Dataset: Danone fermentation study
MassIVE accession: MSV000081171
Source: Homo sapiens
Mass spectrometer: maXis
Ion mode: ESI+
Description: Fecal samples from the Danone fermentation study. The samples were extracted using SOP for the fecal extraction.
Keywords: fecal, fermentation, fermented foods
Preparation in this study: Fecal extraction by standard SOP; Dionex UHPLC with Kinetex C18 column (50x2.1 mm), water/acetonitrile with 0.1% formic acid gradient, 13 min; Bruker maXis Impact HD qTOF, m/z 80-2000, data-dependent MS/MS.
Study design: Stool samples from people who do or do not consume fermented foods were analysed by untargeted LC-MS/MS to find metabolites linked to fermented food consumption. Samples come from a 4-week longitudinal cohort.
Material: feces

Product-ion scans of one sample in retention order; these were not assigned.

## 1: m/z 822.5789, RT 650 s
Intense: 822.5685 | Moderate: 226.9535, 725.5181, 726.1714, 802.8632, 803.2188, 820.5735 | Faint: 90.9772, 158.9664, 243.9473, 725.8199, 757.5721, 819.6843, 819.9106

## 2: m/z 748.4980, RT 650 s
Intense: 725.5016, 725.8374, 726.1708, 726.5065 | Moderate: 744.8392 | Faint: 725.1567, 726.0863, 726.8347, 727.1729, 727.5062, 744.5092, 745.1756, 745.5126, 745.8309

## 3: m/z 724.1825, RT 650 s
Intense: 247.8325, 371.2396, 389.2513, 447.2959, 467.3046, 496.3286, 505.3362, 554.3723, 563.3807, 679.4663, 685.4368, 720.4767, 721.6413, 724.1906

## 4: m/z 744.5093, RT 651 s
Intense: 725.5024, 725.8378, 726.1693 | Moderate: 726.5028, 726.8403, 744.5051 | Faint: 226.9563, 676.5928, 724.8163, 725.1300, 725.9289, 726.0173, 741.4962, 742.9973

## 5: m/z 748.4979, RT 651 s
Intense: 725.5010, 725.8363, 726.1687 | Moderate: 726.5048, 726.8414 | Faint: 226.9519, 725.1547, 727.1746, 744.5037, 744.8407, 745.1723, 745.5126, 745.8439, 748.5032

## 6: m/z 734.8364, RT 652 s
Intense: 226.9533, 430.9173, 731.1661, 734.8309 | Moderate: 158.9632, 317.2256, 362.9250, 421.2354, 698.4565, 730.8263, 731.4970, 731.6022, 731.8272, 732.5118

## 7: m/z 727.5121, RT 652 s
Intense: 725.5007, 725.8359 | Faint: 685.4381, 724.8245

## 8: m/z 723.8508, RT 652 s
Intense: 685.4382, 723.8528 | Moderate: 175.1317, 226.9535, 286.8608, 363.9132, 505.3328, 525.3546, 525.8598, 679.4587, 686.4351, 718.8516, 720.8281, 721.6313

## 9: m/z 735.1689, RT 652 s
Intense: 735.1658 | Moderate: 158.9662, 226.9533, 362.9279, 731.5199, 733.4991, 733.5978 | Faint: 317.2069, 430.9088, 498.9199, 566.8943, 730.8229, 731.1757, 732.1774

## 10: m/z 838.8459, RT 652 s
Intense: 226.9539 | Moderate: 158.9635, 362.9251, 430.9130, 566.8866, 634.8723, 702.8679, 725.8286, 835.5750, 836.5419 | Faint: 498.9002, 703.8706, 836.1093, 836.7077

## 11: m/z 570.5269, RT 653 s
Intense: 90.9773, 156.1414, 158.9667, 226.9523, 570.5331 | Moderate: 128.1072, 174.1475, 200.9463, 254.2841, 282.2766, 312.3424, 430.9184, 437.1956, 568.5654

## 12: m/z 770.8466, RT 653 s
Intense: 226.9529, 362.9287, 430.9153, 498.8996, 566.8887, 725.5009, 725.8372, 726.1794, 744.5043, 768.8568, 769.1887 | Moderate: 459.3227, 726.5021, 744.8359

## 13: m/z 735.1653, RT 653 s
Intense: 226.9497, 735.1655 | Moderate: 362.9286, 430.9161, 498.9046, 731.8287, 732.5101, 732.6034, 733.2126, 733.4865, 733.5358 | Faint: 661.4617, 731.5087, 733.6166

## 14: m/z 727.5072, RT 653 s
Intense: 725.5008, 725.8355 | Faint: 725.1539, 727.5020

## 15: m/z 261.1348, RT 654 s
Intense: 261.1318 | Faint: 82.0306, 126.0324, 147.0805, 148.0757, 162.0528, 189.0935, 191.9061, 204.1100, 206.1203, 217.1552, 227.2153, 245.1574

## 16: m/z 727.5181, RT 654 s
Intense: 725.5016, 725.8354 | Faint: 685.4363

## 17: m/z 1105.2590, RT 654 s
Intense: 226.9517, 1076.7435, 1077.2635, 1105.2537 | Moderate: 158.9636, 362.9211, 430.9121, 838.8152, 1077.7756, 1078.2388 | Faint: 634.8791, 1082.2585, 1082.7456, 1102.7986

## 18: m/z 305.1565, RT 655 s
Intense: 305.1588 | Faint: 80.0505, 91.0547, 170.0298, 192.1721, 212.2349, 216.9032, 233.9985, 254.9340, 268.2971

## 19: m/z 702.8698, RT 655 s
Intense: 158.9651, 226.9518, 430.9156 | Moderate: 294.9359, 362.9233, 365.1360, 498.8942 | Faint: 90.9791, 217.0485, 363.9308, 431.9196, 698.9476, 699.4579, 699.9957

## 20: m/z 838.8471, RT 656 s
Intense: 226.9533, 362.9283, 566.8888 | Moderate: 158.9643, 294.9406, 430.9175, 634.8772, 702.8547, 725.8453 | Faint: 90.9764, 247.1745, 725.4922, 835.5704, 835.6796

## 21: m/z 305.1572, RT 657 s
Intense: 305.1578 | Faint: 80.0479, 81.0509, 91.0542, 201.1240, 212.2364, 213.1372, 239.0915, 247.1079, 301.7244, 303.1180, 303.1442, 303.3060

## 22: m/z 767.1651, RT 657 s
Intense: 226.9513, 725.8300 | Moderate: 101.0722, 158.9645, 362.9291, 430.9136, 498.9018, 725.5040, 726.1635, 744.1713, 744.4969, 744.8392, 745.1647, 764.5016

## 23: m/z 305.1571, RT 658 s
Intense: 305.1575 | Faint: 80.0519, 91.0568, 92.1175, 104.0080, 212.2287, 241.8481, 249.1819, 258.9627, 260.1931, 303.1393

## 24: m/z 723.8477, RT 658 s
Intense: 226.9508, 271.1512, 273.1801, 438.2851, 505.3379, 525.3474, 563.3756, 621.4125, 679.4546, 685.4349, 718.1684, 720.4949, 723.8419 | Moderate: 467.3077

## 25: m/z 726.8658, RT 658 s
Intense: 389.2494, 467.3099, 621.4128, 679.4570, 685.4362, 723.8508, 724.1788, 724.5099, 724.8138, 725.0803, 725.1443, 725.1718, 725.3387

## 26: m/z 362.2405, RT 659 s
Intense: 90.9764, 158.9641, 226.9512, 362.2421 | Faint: 90.9262, 142.9282, 156.9989, 163.0730, 225.1522, 227.9531, 360.1214, 360.2119, 360.3361, 360.3636

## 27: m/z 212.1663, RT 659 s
Intense: 130.0864, 212.1639 | Faint: 132.0937, 170.1887

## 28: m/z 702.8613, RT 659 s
Intense: 158.9640, 226.9517, 430.9105 | Moderate: 362.9248, 498.9065 | Faint: 90.9760, 294.9401, 365.1366, 566.8846, 566.9122, 669.4327, 698.9576, 699.4615, 699.9455

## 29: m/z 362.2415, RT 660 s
Intense: 226.9510, 362.2408 | Moderate: 90.9769, 158.9649 | Faint: 78.9402, 91.9791, 105.0332, 120.1180, 163.0732, 207.2008, 294.0557, 345.2163, 359.8158, 360.3663

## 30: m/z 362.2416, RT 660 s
Intense: 362.2415 | Moderate: 90.9776, 226.9489 | Faint: 91.0254, 91.9804, 125.9882, 158.9662, 213.7483, 227.9609, 237.1585, 268.3015, 294.0192, 360.2310, 360.3647

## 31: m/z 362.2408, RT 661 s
Intense: 90.9763, 158.9643, 226.9528, 362.2413 | Faint: 87.9765, 90.8787, 91.9809, 150.1294, 218.8241, 226.8567, 227.9581, 313.9787, 360.1139, 360.3612

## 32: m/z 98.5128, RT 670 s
Intense: 87.0053, 96.0103 | Moderate: 97.0094 | Faint: 77.9987, 86.0062, 87.0594, 87.1229, 88.9525, 90.9488, 95.9889, 96.0384, 96.9733

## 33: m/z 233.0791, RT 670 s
Intense: 233.0785 | Moderate: 170.9115, 188.9252, 211.9447 | Faint: 113.9657, 159.9608, 174.8968, 178.9198, 202.8376, 209.0721, 209.9441, 210.0128, 215.0222, 226.9428

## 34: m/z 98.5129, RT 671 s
Intense: 87.0053, 96.0103 | Moderate: 90.9483, 97.0100 | Faint: 74.9526, 88.0067, 88.9903, 89.9610, 95.0130

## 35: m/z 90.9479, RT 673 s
Intense: 87.0033, 88.0049, 90.9495 | Moderate: 77.9967, 78.9959, 79.0202, 88.0233 | Faint: 88.1130

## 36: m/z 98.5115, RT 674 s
Intense: 87.0038, 96.0106 | Moderate: 78.0000, 90.9495 | Faint: 77.0029, 77.9707, 88.0006, 88.9784, 97.0094

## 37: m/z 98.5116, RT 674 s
Intense: 87.0037, 96.0112 | Moderate: 97.0097 | Faint: 78.0012, 86.9180, 88.0020, 89.9647, 90.9475, 93.9509, 95.0119

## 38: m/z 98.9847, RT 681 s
Intense: 87.0039, 96.0098, 98.9847 | Moderate: 80.9705 | Faint: 89.0023, 90.9502, 96.9379, 96.9997

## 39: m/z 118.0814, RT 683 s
Intense: 76.9322, 94.9460, 96.0134, 108.9569, 113.9634

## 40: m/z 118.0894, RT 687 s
Intense: 118.0860 | Faint: 85.9449, 94.9430, 96.9415, 115.0243

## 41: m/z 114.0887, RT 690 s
Intense: 90.9477 | Moderate: 100.9440, 108.9581, 114.0922 | Faint: 79.0540, 99.0071, 111.9663

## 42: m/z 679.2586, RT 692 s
Intense: 337.1041, 365.1389 | Moderate: 365.0794, 366.1389, 367.1438, 673.0481 | Faint: 233.0708, 338.0714, 365.0362, 409.0866, 511.3230, 616.9450, 637.8775, 652.4572

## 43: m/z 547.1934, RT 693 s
Intense: 337.1043 | Moderate: 233.0812, 338.1106 | Faint: 230.1300, 335.9849, 337.9136, 338.0780, 384.7941, 429.9789, 479.9868, 505.7179, 524.3986, 525.9893, 538.5051

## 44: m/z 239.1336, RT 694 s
Intense: 105.0332, 163.0753 | Moderate: 164.0767, 211.9437 | Faint: 89.0593, 118.0988, 119.0734, 121.9606, 170.9128, 185.8976, 188.9241, 210.9628, 215.9297, 216.9267

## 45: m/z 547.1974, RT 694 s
Intense: 337.1048 | Moderate: 233.0784, 338.1030 | Faint: 105.0325, 154.9978, 340.2993, 365.1350, 384.0241, 405.0224, 436.7776, 490.8805, 515.7560, 526.0039, 526.9902

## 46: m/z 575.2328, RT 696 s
Intense: 261.1079, 337.1058, 365.1350 | Moderate: 217.7886, 338.1090, 366.1320, 474.8869, 478.6937 | Faint: 261.0551, 262.1133, 292.8534, 424.4771, 546.8749, 552.5142

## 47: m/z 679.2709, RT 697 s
Intense: 337.1054, 365.1367 | Moderate: 366.1356 | Faint: 338.1188, 367.1486, 460.9744, 466.7307, 467.0167, 485.8354, 486.7852, 537.5880, 607.9413, 625.3958, 631.8629

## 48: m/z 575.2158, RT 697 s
Intense: 261.1123, 337.1066, 365.1337 | Moderate: 238.0908, 262.1165, 338.0735, 338.1033, 366.1547, 410.2994, 439.9147, 458.3586, 478.4400, 521.8900, 555.7419

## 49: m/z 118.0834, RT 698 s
Intense: 76.9308, 100.0776, 103.9558

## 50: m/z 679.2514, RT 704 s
Intense: 337.1068, 365.1355 | Moderate: 366.1378, 367.1418 | Faint: 334.1053, 338.0687, 338.1017, 339.1054, 419.7794, 460.7397, 466.4300, 545.4664, 568.5504, 631.9631

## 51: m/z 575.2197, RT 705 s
Intense: 261.1090, 337.1046, 365.1352 | Faint: 184.0494, 248.9203, 324.0825, 338.1035, 340.1208, 347.1130, 353.9775, 366.1360, 415.4419, 441.1494, 507.2275

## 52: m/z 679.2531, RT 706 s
Intense: 337.1051, 365.1345 | Moderate: 338.1028, 366.1398 | Faint: 82.0272, 142.0913, 233.0797, 261.1075, 268.0174, 347.9366, 422.7948, 571.7565, 590.9395, 611.8036

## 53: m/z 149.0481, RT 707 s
Intense: 105.0334 | Moderate: 135.1071 | Faint: 90.9031, 95.0566, 106.0373, 107.9512, 117.0607, 120.0822, 125.0296, 126.9734, 129.9980, 132.0051, 139.9872, 140.9425

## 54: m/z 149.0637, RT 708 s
Intense: 105.0348 | Moderate: 135.1045 | Faint: 84.9582, 135.0293

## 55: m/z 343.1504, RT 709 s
Intense: 163.0762 | Moderate: 105.0331, 164.0801 | Faint: 106.0359, 163.0500, 178.9705, 195.0084, 221.9986, 233.2441, 242.8974, 263.8463, 296.0694, 319.7291, 326.8916

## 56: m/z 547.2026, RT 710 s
Intense: 337.1042 | Moderate: 233.0790, 338.1087 | Faint: 105.0335, 114.0589, 213.9864, 234.0768, 234.1053, 306.8454, 338.0744, 339.1099, 343.7423, 476.8959, 527.5074

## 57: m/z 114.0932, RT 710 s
Intense: 90.9485 | Moderate: 100.9443, 108.9576, 114.0917 | Faint: 74.9392, 91.9508

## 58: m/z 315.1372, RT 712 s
Intense: 149.0597 | Moderate: 105.0338, 150.0622 | Faint: 79.0808, 106.0389, 123.1185, 151.0643

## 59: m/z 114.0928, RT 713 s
Intense: 90.9479, 100.9439, 108.9591, 114.0925 | Moderate: 90.9291, 90.9975, 108.9256

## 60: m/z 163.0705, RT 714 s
Intense: 105.0345 | Moderate: 84.9618, 102.9747, 117.9799, 151.0464 | Faint: 95.0548, 107.0733
